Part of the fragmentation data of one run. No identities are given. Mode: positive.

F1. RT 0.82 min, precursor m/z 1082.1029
115.030 7
117.057 9
127.050 8
144.078 100
145.080 13
146.092 7
161.104 37
162.113 9
163.085 8
473.860 6
791.005 5
913.533 8
922.020 8
922.716 7
922.958 5
923.036 5
1007.517 4

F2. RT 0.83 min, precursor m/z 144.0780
97.972 13
100.955 13
115.049 22
116.061 14
117.073 17
118.965 9
126.965 13
127.045 9
127.971 11
142.062 11
144.077 100

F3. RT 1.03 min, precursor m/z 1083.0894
117.063 11
127.054 22
143.067 12
144.079 100
145.081 17
161.104 56
162.107 19
291.118 10
452.940 7
545.946 8
677.984 11
790.004 10
817.909 7
837.695 11
922.011 10
922.999 7
924.983 6
925.878 7
955.429 13
990.927 7
1036.949 7
1041.970 9
1065.072 7

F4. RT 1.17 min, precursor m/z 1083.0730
92.046 7
104.044 10
117.068 11
118.073 8
143.068 7
144.079 100
145.080 23
155.062 9
161.103 44
162.109 8
433.941 8
783.177 5
921.990 11
923.010 6
923.091 4
946.947 3
1040.937 4
1041.912 4

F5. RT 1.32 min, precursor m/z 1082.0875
88.027 10
126.048 8
143.069 8
144.041 7
144.078 100
144.892 4
145.081 19
153.917 5
155.059 7
161.107 41
162.104 18
212.900 4
922.014 11
923.014 6
924.015 6
1040.892 4

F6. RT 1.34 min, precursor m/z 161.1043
89.032 6
90.044 8
98.963 8
115.051 18
117.055 15
118.071 9
126.045 8
127.054 5
128.047 15
142.062 8
143.072 25
144.078 100
145.061 8
145.084 18
155.052 5

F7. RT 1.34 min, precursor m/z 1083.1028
115.052 6
117.069 10
132.080 8
144.079 100
145.081 12
161.104 66
162.104 7
163.121 9
374.697 6
565.963 5
570.153 6
677.958 6
721.474 5
741.033 6
790.001 6
834.699 7
874.915 4
921.995 11
923.036 5
1042.946 4

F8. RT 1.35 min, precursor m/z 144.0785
89.039 1
90.043 2
91.047 2
92.052 2
99.058 2
100.022 1
102.049 3
115.051 15
116.055 2
116.969 2
117.060 5
117.945 1
118.067 2
126.039 1
126.965 2
127.053 3
127.108 1
128.048 2
128.056 3
128.959 2
129.056 3
141.055 2
142.061 4
144.078 100

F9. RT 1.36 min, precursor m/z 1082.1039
93.953 6
115.049 9
117.072 7
129.057 8
142.055 8
144.078 100
144.142 4
144.173 3
145.082 30
145.955 4
146.080 8
147.108 5
160.996 7
161.104 76
161.150 5
162.106 5
258.952 9
321.106 3
321.923 6
502.872 5
745.050 6
790.971 4
921.987 7
927.162 4
956.536 8
958.585 8
1026.894 4
1040.917 5

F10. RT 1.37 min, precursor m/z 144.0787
89.036 2
90.044 2
91.049 2
98.959 1
99.968 4
100.956 1
113.928 1
115.051 19
115.958 2
116.054 1
116.915 1
117.059 6
118.061 4
126.043 2
126.953 1
127.054 4
128.053 2
129.053 3
132.961 2
141.053 1
141.825 2
142.065 4
144.078 100

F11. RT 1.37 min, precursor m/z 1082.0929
80.007 6
104.056 7
117.068 6
118.066 6
143.069 6
144.079 100
145.080 20
146.080 4
161.103 48
162.106 13
572.825 5
662.810 5
677.958 4
921.998 14
924.015 4
1043.094 4

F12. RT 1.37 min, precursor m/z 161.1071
89.036 3
103.051 3
115.052 7
116.055 3
117.064 8
117.937 4
118.062 3
118.936 3
121.953 3
127.051 7
127.829 3
128.047 4
128.951 2
132.080 3
142.062 3
143.070 15
144.078 100
145.081 19
145.830 3
146.077 3
155.058 17

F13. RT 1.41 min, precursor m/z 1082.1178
103.050 9
105.947 10
115.054 8
117.055 11
143.081 7
144.078 100
144.110 5
145.082 33
147.927 6
155.057 11
161.105 81
162.109 11
229.918 8
521.659 8
565.958 7
677.969 6
680.457 8
813.944 5
851.213 5
861.216 6
921.993 15

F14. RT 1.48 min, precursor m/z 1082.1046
111.986 4
117.068 7
144.078 100
144.998 3
145.062 8
145.080 13
146.147 3
161.105 38
162.106 15
165.105 5
297.920 7
538.984 4
678.994 6
789.993 4
882.992 5
922.002 11
922.982 5
943.895 5
1026.907 7
1040.917 4

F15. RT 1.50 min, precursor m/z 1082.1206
121.080 5
144.078 100
145.084 8
159.828 3
161.105 50
162.109 13
172.994 4
677.979 5
778.980 7
840.184 4
844.790 3
922.009 12
923.002 5
923.308 4
981.434 4
1000.088 5
1005.832 4
1017.934 4
1028.379 3
1056.942 4
1058.935 5
1060.909 3

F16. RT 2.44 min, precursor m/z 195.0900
93.059 8
118.049 9
119.071 9
120.076 10
128.047 10
140.057 11
151.056 9
165.886 9
174.877 9
175.931 7
177.051 8
179.070 7
181.083 5
195.090 100

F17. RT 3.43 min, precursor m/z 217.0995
117.958 11
131.924 12
178.991 8
187.067 5
217.101 100

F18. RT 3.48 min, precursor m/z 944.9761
448.241 24
494.691 20
575.832 20
596.647 30
626.613 26
630.651 20
796.681 12
798.551 12
846.583 17
862.278 18
892.717 18
920.947 21
925.430 13
940.940 11
944.989 100

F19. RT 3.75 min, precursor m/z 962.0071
209.112 14
443.136 7
659.552 8
738.972 6
751.965 6
753.750 9
762.006 12
793.003 9
810.577 9
812.526 6
837.390 10
841.747 8
848.957 7
860.562 9
867.607 12
873.662 12
895.857 8
909.258 11
921.973 10
922.028 6
947.124 7
958.986 10
959.799 7
959.953 100
960.477 9

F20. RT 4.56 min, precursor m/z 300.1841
166.930 35
220.815 42
240.229 40
242.900 32
257.243 29
300.187 100

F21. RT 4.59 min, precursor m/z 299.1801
95.084 11
125.936 10
149.129 10
190.996 10
198.885 5
234.863 10
239.860 10
240.230 20
242.114 8
276.251 9
283.169 7
287.833 5
299.180 100

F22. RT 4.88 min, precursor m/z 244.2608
117.960 8
194.911 9
201.984 11
215.890 8
226.185 8
226.250 7
242.234 9
242.284 9
244.263 100

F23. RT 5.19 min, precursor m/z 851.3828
124.053 5
216.955 7
331.039 4
389.924 4
393.742 6
416.212 7
417.284 5
437.189 100
438.191 24
439.180 14
452.166 5
461.081 8
502.894 6
504.917 9
540.791 9
591.828 8
608.196 7
641.274 5
663.424 9
745.028 6
755.514 5
799.490 7
808.326 7
833.849 4

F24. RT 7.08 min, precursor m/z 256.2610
135.012 4
174.895 5
196.104 6
215.886 17
231.903 9
234.920 8
256.262 100

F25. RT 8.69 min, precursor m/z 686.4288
158.961 21
285.002 32
297.094 26
343.005 37
360.026 27
362.889 23
369.801 20
418.988 36
429.086 94
430.076 35
431.103 19
464.881 32
519.848 20
524.206 21
549.865 31
565.518 33
588.504 17
616.207 23
622.353 28
631.571 14
665.459 20
666.481 22
667.390 19
667.523 17
681.349 20
684.025 22
684.197 48
686.429 100

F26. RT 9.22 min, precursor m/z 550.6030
141.908 100
191.926 90
243.933 76
253.040 74
260.924 94
295.088 56
299.347 84
311.928 56
371.106 88
385.280 88
432.198 80
463.861 76
545.885 50
548.481 72

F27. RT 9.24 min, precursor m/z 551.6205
193.118 100
243.946 83
264.263 58
265.959 76
269.872 86
277.916 56
279.154 88
282.814 61
289.289 54
298.341 49
299.946 49
348.283 64
357.890 42
397.227 59
413.078 47
413.725 47
463.801 41
474.362 46
487.108 92
509.543 49
535.526 71
548.546 88
548.608 54
549.320 34
549.394 63
549.623 90
549.865 56

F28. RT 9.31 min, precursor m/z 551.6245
107.965 19
216.920 15
222.121 16
230.869 17
243.933 32
271.226 15
281.268 19
298.348 20
299.350 21
312.326 17
327.204 16
328.908 17
362.934 19
398.885 22
421.250 19
443.278 17
444.074 17
458.318 17
466.284 18
471.348 17
505.762 20
509.380 18
513.781 14
533.430 19
535.517 16
541.396 23
549.744 17
551.629 100

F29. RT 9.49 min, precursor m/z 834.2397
150.068 15
214.968 14
221.082 42
222.091 24
266.016 13
269.990 15
281.048 55
282.047 18
284.046 17
285.006 28
324.984 20
326.959 15
329.969 15
341.011 20
355.068 100
356.069 39
357.071 38
370.134 13
416.040 19
429.084 27
430.083 27
503.107 14
525.860 13
577.120 17
595.152 15
832.225 16
832.589 17
834.234 21

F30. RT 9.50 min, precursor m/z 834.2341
149.042 11
207.033 14
221.081 34
223.083 12
281.049 42
282.051 26
295.107 12
299.056 12
302.060 11
342.014 14
342.771 11
355.067 100
356.068 27
357.066 22
360.023 12
400.984 13
415.033 16
429.088 16
430.091 13
432.088 11
489.044 15
503.096 15
504.103 16
686.988 10
735.818 11
749.500 12
832.222 24
834.234 14

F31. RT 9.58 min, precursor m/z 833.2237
221.083 31
224.084 12
224.212 12
225.045 12
233.171 11
239.087 11
265.020 19
281.052 38
295.105 11
300.059 15
341.020 19
342.018 21
343.250 14
355.067 100
356.060 17
357.069 13
407.302 14
415.049 16
416.034 15
432.076 11
473.297 11
487.327 11
503.092 14
562.014 13
564.573 13
577.122 15
795.564 14
831.097 11

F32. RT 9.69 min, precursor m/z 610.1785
147.065 13
149.044 11
210.008 13
221.083 11
239.100 14
240.091 12
265.895 12
266.995 29
267.981 12
268.986 14
281.048 23
283.051 24
283.259 11
285.005 11
299.064 19
299.942 12
314.921 13
325.957 12
327.967 11
354.853 12
355.068 100
356.071 29
357.067 18
400.986 24
419.002 14
457.157 12
560.417 11
606.701 12

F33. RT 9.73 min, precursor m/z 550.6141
107.961 90
128.951 67
182.088 59
192.947 82
210.117 78
213.943 63
227.764 67
278.171 63
298.351 100
298.917 84
299.106 51
326.302 80
371.099 39
379.238 71
432.157 69
509.301 71
530.417 65
533.490 61
547.243 63
548.164 41
548.602 92

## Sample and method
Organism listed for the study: Homo sapiens
Acquired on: maXis
Study: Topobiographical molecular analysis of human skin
